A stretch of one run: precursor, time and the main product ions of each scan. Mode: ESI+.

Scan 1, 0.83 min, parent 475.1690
287.1006 = 1000, 211.0580 = 265, 288.1036 = 120, 270.0767 = 90
136.0618 = 40, 151.0476 = 34, 169.0595 = 29, 130.0508 = 22
289.1036 = 21, 123.0515 = 19, 207.1118 = 17, 242.0821 = 16
212.0608 = 16, 271.0732 = 16, 150.0784 = 14, 201.1256 = 13
159.0368 = 12, 234.0735 = 11

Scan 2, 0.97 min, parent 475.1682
287.1007 = 1000, 211.0571 = 302, 288.1031 = 141, 270.0742 = 76
123.0541 = 39, 136.0607 = 35, 152.0310 = 31, 169.0583 = 28
212.0604 = 23, 242.0778 = 14, 159.0431 = 13, 271.0761 = 13
289.1055 = 12, 151.0478 = 12, 134.0589 = 10, 130.0466 = 10

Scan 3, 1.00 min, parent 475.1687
287.1005 = 1000, 211.0576 = 332, 288.1037 = 191, 270.0733 = 85
169.0580 = 40, 123.0528 = 39, 136.0614 = 36, 212.0606 = 32
289.1067 = 19, 152.0319 = 17, 151.0463 = 15, 271.0811 = 15
242.0824 = 11, 269.0895 = 10

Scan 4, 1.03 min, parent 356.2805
105.0329 = 1000, 180.0646 = 343, 121.0658 = 159, 165.0889 = 70
181.0717 = 62, 227.1262 = 60, 95.0476 = 44, 91.0558 = 43

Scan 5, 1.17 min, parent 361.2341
105.0333 = 1000, 361.2369 = 354, 180.0664 = 283, 181.0732 = 73
234.0198 = 46, 106.0352 = 42

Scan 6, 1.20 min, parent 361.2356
105.0327 = 1000, 361.2338 = 315, 180.0646 = 252, 106.0373 = 173
188.0698 = 113, 114.0682 = 33, 259.0384 = 32

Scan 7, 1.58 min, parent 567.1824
287.1003 = 1000, 303.0738 = 578, 277.0859 = 448, 259.0770 = 417
288.0997 = 119, 278.0847 = 117, 304.0806 = 117, 270.0742 = 112
245.0891 = 108, 123.0535 = 82, 265.1290 = 78, 130.0473 = 73
293.0616 = 70, 277.0438 = 68, 344.1284 = 68, 305.0731 = 62
275.0562 = 55

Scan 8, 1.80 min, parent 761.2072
287.1004 = 1000, 309.0821 = 192, 288.1027 = 129, 232.9835 = 53
553.1929 = 52, 270.0738 = 44, 555.1886 = 33, 531.0688 = 23

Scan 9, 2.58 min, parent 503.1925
225.1090 = 1000, 301.0731 = 588, 302.0751 = 113, 226.1104 = 85
223.0921 = 46, 303.0690 = 41, 227.1190 = 19, 226.0277 = 17
177.0557 = 15, 319.0788 = 12, 304.0725 = 12, 311.1413 = 11
146.0688 = 11, 287.1288 = 10

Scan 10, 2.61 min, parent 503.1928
225.1096 = 1000, 301.0722 = 809, 302.0752 = 112, 226.1124 = 83
223.0959 = 62, 303.0725 = 49, 177.0562 = 39, 225.0747 = 28
279.1352 = 27, 305.1131 = 26, 311.0984 = 26

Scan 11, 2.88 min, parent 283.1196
109.0649 = 1000, 137.0590 = 318, 130.0491 = 308, 283.1171 = 220
84.0436 = 189, 110.0687 = 82, 143.0730 = 82, 147.0772 = 71
117.0597 = 67, 225.9648 = 65, 106.0617 = 64, 155.0147 = 62
121.0273 = 57, 123.0781 = 57, 223.9687 = 57, 107.0871 = 54
121.0688 = 54, 178.0886 = 44, 148.1152 = 44, 154.0857 = 42
157.1033 = 42, 179.0309 = 41

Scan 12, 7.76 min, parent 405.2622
405.2625 = 1000, 293.1315 = 40

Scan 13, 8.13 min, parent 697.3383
581.2429 = 1000, 637.3055 = 785, 659.2877 = 610, 582.2469 = 310
638.3087 = 293, 525.1804 = 219, 393.0865 = 135, 660.2915 = 132
337.0248 = 66, 583.2499 = 66, 526.1841 = 64, 639.3111 = 62
469.1180 = 28, 394.0928 = 24, 147.1162 = 20, 239.0475 = 16
295.1116 = 15, 661.2927 = 15, 677.2953 = 14, 527.1829 = 14
338.0280 = 11

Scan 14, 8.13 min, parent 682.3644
582.2491 = 1000, 638.3054 = 714, 526.1818 = 383, 581.2454 = 381
583.2526 = 241, 637.3067 = 187, 639.3086 = 177, 393.0827 = 157
525.1845 = 147, 337.0252 = 123, 394.0821 = 93, 527.1827 = 89
469.1163 = 78, 147.1179 = 62, 239.0471 = 57, 338.0313 = 55
584.2474 = 42

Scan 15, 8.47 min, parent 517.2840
331.0854 = 1000, 332.0920 = 147, 333.0818 = 122, 204.0469 = 94
160.0387 = 78, 164.0764 = 58

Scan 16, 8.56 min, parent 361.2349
361.2339 = 1000, 149.0237 = 103, 123.0424 = 45

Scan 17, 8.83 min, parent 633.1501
633.1502 = 1000, 357.0692 = 197, 301.0583 = 125, 299.0606 = 121
223.0640 = 109, 356.0724 = 104, 355.0689 = 82, 285.0100 = 70
361.0259 = 66, 300.0621 = 53, 358.0698 = 45, 224.0629 = 43
359.0301 = 41, 286.0107 = 40, 227.0453 = 40, 167.0544 = 38
209.0779 = 37, 287.0118 = 37, 109.0998 = 28, 371.1041 = 28
283.0419 = 27, 288.0095 = 27

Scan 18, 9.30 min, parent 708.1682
708.1715 = 1000, 184.0729 = 128, 358.0708 = 124, 357.0708 = 105
356.0728 = 86, 361.0281 = 70, 355.0676 = 61, 301.0572 = 57
362.0276 = 48, 223.0620 = 46, 287.0078 = 44, 225.0542 = 43
300.0648 = 38, 431.0919 = 38, 373.1004 = 36, 374.0906 = 34
299.0580 = 34, 360.0718 = 30, 285.0097 = 29, 343.0164 = 28
224.0648 = 28, 149.0435 = 25

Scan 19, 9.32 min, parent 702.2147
355.0704 = 1000, 299.0618 = 603, 359.0299 = 557, 285.0098 = 405
223.0617 = 375, 356.0680 = 335, 371.1024 = 301, 281.0498 = 237
184.0736 = 176, 225.0448 = 163, 429.0875 = 162, 360.0305 = 132
357.0710 = 121, 300.0618 = 109, 372.1014 = 107, 341.0247 = 102
224.0652 = 96, 430.0869 = 95, 73.0483 = 94, 297.0832 = 94
167.0569 = 84, 361.0275 = 84

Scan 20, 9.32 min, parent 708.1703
708.1705 = 1000, 184.0739 = 578, 357.0699 = 156, 137.0584 = 138
224.0638 = 129, 207.0990 = 111, 197.0800 = 108, 267.1218 = 108
121.0639 = 106, 360.0290 = 106, 359.0403 = 105, 223.0598 = 101
285.0078 = 98, 394.1744 = 97

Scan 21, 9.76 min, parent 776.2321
355.0691 = 1000, 299.0620 = 628, 223.0634 = 353, 371.1010 = 329
359.0317 = 315, 429.0891 = 299, 357.0653 = 236, 285.0078 = 226
356.0759 = 222, 281.0527 = 200, 300.0634 = 198, 360.0325 = 168
225.0423 = 158, 341.0170 = 135, 372.1021 = 130, 301.0561 = 126
431.0929 = 126, 773.5941 = 110, 445.1169 = 108, 149.0451 = 100
286.0087 = 98, 373.1025 = 92

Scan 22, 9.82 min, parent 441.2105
133.0865 = 1000, 315.1771 = 605, 137.0569 = 590, 89.0594 = 546
439.2269 = 442, 209.1156 = 426, 237.1083 = 414, 123.0403 = 402
251.1226 = 390, 165.0889 = 383, 193.0828 = 359, 181.0819 = 335
267.1203 = 335, 253.1047 = 319, 139.0670 = 303, 311.1415 = 303

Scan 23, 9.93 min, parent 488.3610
123.0429 = 1000, 123.0788 = 672, 89.0596 = 530, 253.1061 = 459
133.0842 = 419, 319.1472 = 414, 233.1897 = 399

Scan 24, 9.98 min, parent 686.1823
355.0696 = 1000, 299.0606 = 953, 223.0626 = 807, 225.0423 = 543
356.0738 = 405, 281.0483 = 285, 429.0893 = 285, 300.0641 = 270
359.0288 = 256, 285.0106 = 250, 301.0583 = 206, 357.0706 = 184
224.0652 = 177, 371.1033 = 159, 297.0851 = 134, 123.0407 = 118
267.0001 = 106, 360.0301 = 104, 358.0686 = 101, 430.0891 = 95
286.0133 = 92, 226.0433 = 88

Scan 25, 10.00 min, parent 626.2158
355.0706 = 1000, 299.0626 = 909, 223.0632 = 660, 285.0094 = 623
623.0297 = 613, 356.0685 = 380, 225.0448 = 372, 286.0104 = 289
371.0991 = 269, 300.0681 = 243, 357.0694 = 215, 359.0273 = 207
281.0526 = 195, 624.0325 = 193, 224.0642 = 181, 429.0951 = 148
297.0850 = 143, 267.0000 = 139, 73.0486 = 126, 303.0208 = 118
301.0641 = 100, 372.1030 = 100

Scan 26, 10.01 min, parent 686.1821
355.0694 = 1000, 299.0610 = 843, 223.0632 = 570, 300.0619 = 321
225.0420 = 265, 356.0708 = 247, 357.0692 = 242, 285.0085 = 240
429.0900 = 203, 371.1007 = 187, 281.0536 = 144, 297.0793 = 141
301.0599 = 133, 224.0642 = 120, 361.2319 = 100, 283.0479 = 96
361.0279 = 90, 123.0418 = 88, 683.6458 = 83, 282.0464 = 82
267.0022 = 80, 359.0301 = 78

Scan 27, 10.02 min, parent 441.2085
123.0415 = 1000, 233.1908 = 766, 239.1490 = 550, 133.0851 = 513
165.0888 = 478, 315.1765 = 466, 197.0790 = 444, 277.2141 = 425
439.2299 = 406, 121.0637 = 375, 95.0872 = 347, 181.0808 = 341
239.0853 = 328, 89.0622 = 325, 179.0699 = 322, 97.0652 = 316
209.0788 = 309, 255.1218 = 281, 137.0576 = 262, 179.1023 = 262
211.0932 = 253, 195.0956 = 244

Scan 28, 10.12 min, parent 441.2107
123.0431 = 1000, 121.0649 = 834, 181.0826 = 768, 197.0795 = 742
133.0851 = 631, 165.0896 = 528, 237.1101 = 498, 253.1026 = 428
179.0643 = 410, 221.1132 = 380, 125.0946 = 362, 439.2409 = 358
223.0928 = 347, 89.0592 = 328, 151.0970 = 325, 253.1411 = 317
309.1717 = 310, 267.1210 = 295, 123.1159 = 292, 177.1102 = 292
295.1523 = 288, 233.1844 = 284

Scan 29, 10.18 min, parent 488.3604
488.3627 = 1000, 121.0671 = 323, 133.0870 = 278, 233.1896 = 261

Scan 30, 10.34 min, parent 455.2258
133.0861 = 1000, 209.0806 = 568, 267.1178 = 565, 89.0590 = 498
455.2309 = 451, 123.0406 = 398, 123.0802 = 398, 195.0983 = 368
279.1237 = 331, 261.1364 = 271, 251.1275 = 254

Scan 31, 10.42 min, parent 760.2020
355.0695 = 1000, 223.0639 = 677, 299.0615 = 629, 285.0096 = 287
371.1030 = 267, 429.0902 = 237, 356.0717 = 226, 225.0450 = 217
357.0697 = 204, 359.0301 = 162, 300.0638 = 156, 224.0635 = 147
281.0497 = 139, 297.0839 = 131, 301.0593 = 105, 373.0991 = 86
286.0139 = 68, 372.1032 = 66, 73.0467 = 59, 298.0805 = 53
360.0290 = 52, 282.0510 = 52

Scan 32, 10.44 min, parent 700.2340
355.0694 = 1000, 299.0627 = 483, 359.0291 = 318, 371.1030 = 240
223.0638 = 238, 356.0696 = 230, 225.0428 = 211, 697.6541 = 202
285.0110 = 164, 698.6506 = 158, 357.0702 = 154, 429.0865 = 148
297.0810 = 134, 645.3682 = 127, 281.0483 = 126, 300.0634 = 125
360.0281 = 114, 372.1043 = 91, 287.0084 = 76, 149.0433 = 76
373.0916 = 75, 361.0213 = 71

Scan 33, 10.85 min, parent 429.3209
429.3210 = 1000, 427.3096 = 92, 123.0811 = 81, 123.0420 = 72
427.2358 = 61, 426.3154 = 56, 181.0821 = 55

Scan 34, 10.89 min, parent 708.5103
607.3911 = 1000, 663.4532 = 945, 551.3283 = 828, 495.2658 = 753
608.3928 = 402, 664.4572 = 392, 552.3320 = 339, 496.2710 = 170
708.5108 = 137, 439.1998 = 99, 665.4636 = 87, 553.3328 = 68
609.3958 = 51, 495.1984 = 27, 181.0831 = 25, 251.0430 = 23
383.1435 = 22, 687.4658 = 22

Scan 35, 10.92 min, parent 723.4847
685.4342 = 1000, 551.3267 = 647, 495.2649 = 542, 607.3890 = 537
663.4528 = 360, 686.4374 = 330, 608.3918 = 232, 552.3309 = 224
496.2682 = 178, 664.4559 = 176, 439.2019 = 100, 609.3949 = 48
665.4583 = 34, 497.2733 = 34, 553.3356 = 33, 687.4401 = 30
440.2062 = 28, 383.1400 = 14, 666.4551 = 11

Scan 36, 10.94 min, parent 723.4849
685.4346 = 1000, 551.3256 = 479, 495.2645 = 458, 607.3902 = 443
663.4523 = 311, 686.4376 = 307, 552.3293 = 177, 664.4509 = 177
496.2677 = 150, 608.3932 = 147, 439.1977 = 112, 553.3386 = 49
609.3882 = 48, 687.4442 = 25, 383.1400 = 22, 123.0802 = 22
440.2076 = 20, 721.4973 = 20, 497.2661 = 19, 665.4683 = 17

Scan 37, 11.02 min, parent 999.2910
355.0697 = 1000, 371.1026 = 445, 356.0684 = 328, 357.0666 = 321
359.0271 = 275, 429.0866 = 275, 299.0618 = 261, 223.0620 = 230
372.1038 = 196, 445.1208 = 170, 430.0864 = 150, 281.0504 = 135
297.0864 = 126, 360.0285 = 125, 341.0221 = 122, 373.0868 = 122
285.0101 = 118, 446.1218 = 106, 149.0447 = 83, 301.0606 = 68
415.0366 = 67, 267.0009 = 65

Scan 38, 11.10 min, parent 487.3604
487.3625 = 1000, 121.0645 = 93, 89.0573 = 68, 277.2130 = 62
209.0745 = 54, 233.1858 = 41, 209.1175 = 40

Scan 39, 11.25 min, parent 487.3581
487.3599 = 1000, 277.2138 = 65, 485.3467 = 64, 359.2031 = 57
133.0846 = 49, 235.1261 = 41

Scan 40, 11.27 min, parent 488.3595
121.0688 = 1000, 133.0873 = 988, 179.0705 = 962

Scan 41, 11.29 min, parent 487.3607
487.3591 = 1000, 233.1909 = 79, 359.2079 = 72, 181.0871 = 58
165.0897 = 56

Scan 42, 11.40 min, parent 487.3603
487.3582 = 1000, 233.1868 = 125, 197.0773 = 53, 89.0581 = 52
359.2121 = 49

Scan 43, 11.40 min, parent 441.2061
121.0636 = 1000, 89.0592 = 840, 210.0866 = 509, 123.0420 = 494
137.0546 = 439, 237.1152 = 424, 315.1825 = 364, 209.0803 = 346
139.0790 = 338, 295.1509 = 338, 197.0764 = 331, 133.0836 = 316
121.0996 = 305, 183.0640 = 286, 193.0880 = 286

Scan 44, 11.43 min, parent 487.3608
487.3596 = 1000, 121.0643 = 116, 133.0843 = 63, 137.0571 = 56
165.0905 = 48, 221.1147 = 45, 485.2340 = 43

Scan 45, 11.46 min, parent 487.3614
487.3604 = 1000, 277.2159 = 49, 181.0839 = 49, 193.0873 = 47
165.0923 = 46, 485.2824 = 45

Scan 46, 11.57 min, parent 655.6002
655.5990 = 1000, 123.0422 = 136, 221.1151 = 101, 195.1004 = 88
367.1693 = 61, 351.1820 = 57, 237.1116 = 54, 253.1066 = 52
309.1603 = 49

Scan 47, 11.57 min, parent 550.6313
550.6304 = 1000, 193.0813 = 43, 547.3831 = 40, 548.3785 = 37
197.0750 = 36, 211.0951 = 35, 255.1216 = 33, 179.0677 = 32

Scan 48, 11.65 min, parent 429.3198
429.3181 = 1000, 427.3026 = 139, 426.2924 = 65, 123.0807 = 62

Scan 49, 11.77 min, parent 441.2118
121.0627 = 1000, 209.0813 = 631, 123.0395 = 475, 165.0914 = 412
223.0914 = 396, 293.1418 = 345, 137.0540 = 329

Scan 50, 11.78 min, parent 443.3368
443.3356 = 1000, 121.0638 = 117, 315.1801 = 92, 133.0860 = 82
233.1879 = 74, 237.1095 = 55, 123.0430 = 50, 147.0835 = 44
277.2191 = 42, 122.0696 = 34

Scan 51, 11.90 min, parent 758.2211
299.0611 = 1000, 355.0686 = 485, 359.0280 = 433, 225.0426 = 415
167.0538 = 411, 239.0924 = 398, 149.0452 = 368, 281.0530 = 355
503.1059 = 320, 416.0447 = 291, 429.0869 = 288, 300.0638 = 284
344.9770 = 257, 301.0599 = 218, 430.0900 = 205, 360.0272 = 200
504.1089 = 199, 341.0200 = 187, 282.0495 = 178, 415.0333 = 165
356.0691 = 150, 295.1021 = 139

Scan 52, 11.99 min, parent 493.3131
493.3124 = 1000, 133.0866 = 65, 491.3648 = 62, 491.3198 = 57
433.2561 = 54, 279.1190 = 51, 307.1154 = 47, 179.1005 = 42

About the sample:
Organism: Homo sapiens
Instrument: maXis
Material: urine
Treatment: flash freeze
Dataset: Urine Storage Study 5.16.22
MassIVE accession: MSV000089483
